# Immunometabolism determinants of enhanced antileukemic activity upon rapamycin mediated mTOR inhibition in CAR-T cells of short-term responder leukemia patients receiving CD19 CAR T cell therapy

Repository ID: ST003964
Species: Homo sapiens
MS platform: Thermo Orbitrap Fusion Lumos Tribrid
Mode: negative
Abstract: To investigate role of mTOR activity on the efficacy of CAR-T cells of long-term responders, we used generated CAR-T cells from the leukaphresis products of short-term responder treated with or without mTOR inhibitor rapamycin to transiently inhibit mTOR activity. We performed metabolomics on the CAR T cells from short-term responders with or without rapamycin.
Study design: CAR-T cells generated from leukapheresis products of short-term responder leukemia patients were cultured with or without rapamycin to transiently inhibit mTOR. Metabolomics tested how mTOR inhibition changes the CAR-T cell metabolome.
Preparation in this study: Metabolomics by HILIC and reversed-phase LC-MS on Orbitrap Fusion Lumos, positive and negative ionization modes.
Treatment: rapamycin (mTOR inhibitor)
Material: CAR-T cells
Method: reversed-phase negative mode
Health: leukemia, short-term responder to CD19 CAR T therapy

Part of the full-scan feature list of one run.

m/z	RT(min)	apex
711.0702	2.08	9.7e4
350.8585	2.08	8.0e4
248.9188	2.08	7.5e4
633.1270	2.09	4.1e5
664.0569	2.09	3.0e5
420.8415	2.09	1.9e5
309.8566	2.09	1.3e5
209.9268	2.09	1.2e5
356.8306	2.09	8.8e4
342.8250	2.09	8.7e4
239.9031	2.10	3.7e5
307.8562	2.10	2.1e5
170.9415	2.10	1.8e5
163.8975	2.10	1.6e5
229.8743	2.10	1.5e5
315.8640	2.10	1.3e5
206.9727	2.10	1.3e5
257.9136	2.10	1.3e5
172.9372	2.10	1.0e5
199.9362	2.10	9.1e4
205.9358	2.10	8.8e4
329.8386	2.10	8.6e4
114.9515	2.10	8.6e4
215.8685	2.11	6.0e5
174.9561	2.11	5.4e5
205.8397	2.11	5.1e5
207.8367	2.11	4.8e5
146.9386	2.11	4.6e5
217.8655	2.11	3.9e5
173.9262	2.11	3.0e5
129.9363	2.11	2.5e5
158.9786	2.11	1.8e5
125.8732	2.11	1.6e5
197.9401	2.11	1.5e5
209.8338	2.11	1.4e5
119.9075	2.11	1.3e5
157.8631	2.11	1.2e5
219.8455	2.11	1.2e5
127.8703	2.11	1.1e5
160.8421	2.11	1.0e5
162.8391	2.11	9.0e4
188.0565	2.11	9.0e4
199.8991	2.11	8.2e4
224.8614	2.11	7.8e4
265.8509	2.12	7.9e4
115.9207	2.13	4.4e5
134.8946	2.13	2.8e5
118.9271	2.13	1.8e5
255.9381	2.16	3.6e5
204.9968	2.17	2.1e5
179.0031	2.17	1.8e5
333.9545	2.17	1.3e5
189.0319	2.18	6.1e5
210.9404	2.18	2.3e5
271.9328	2.18	1.9e5
222.9694	2.18	1.7e5
263.9716	2.18	1.6e5
176.9794	2.18	1.4e5
391.9903	2.20	1.3e5
331.9846	2.21	4.7e5
462.0238	2.21	4.6e5
291.8920	2.21	4.4e5
241.0034	2.21	2.9e5
409.1122	2.21	2.7e5
471.9791	2.21	2.1e5
479.9869	2.21	1.9e5
516.9764	2.21	1.8e5
281.0521	2.21	1.7e5
303.0260	2.21	1.6e5
339.0786	2.21	1.6e5
370.0082	2.21	1.5e5
415.9669	2.21	1.4e5
435.9258	2.21	9.7e4
282.8887	2.21	8.2e4
287.0601	2.22	5.8e5
102.0276	2.22	5.1e5
593.0234	2.22	3.0e5
327.0055	2.22	2.8e5
403.0951	2.22	2.7e5
281.0431	2.22	2.4e5
421.0681	2.22	2.1e5
615.0054	2.22	2.1e5
219.0213	2.22	1.7e5
267.0542	2.22	1.4e5
298.0119	2.22	1.1e5
202.9779	2.22	1.1e5
218.9748	2.22	9.4e4
136.8917	2.22	9.0e4
304.0276	2.22	8.9e4
438.0465	2.22	7.5e4
203.9669	2.23	6.9e5
294.0125	2.23	4.5e5
318.9976	2.23	3.9e5
301.0113	2.23	2.2e5
320.9980	2.23	2.1e5
353.9665	2.23	2.0e5
309.0422	2.23	1.8e5
327.0488	2.23	8.9e4
143.0264	2.23	8.2e4
260.9622	2.24	4.5e5
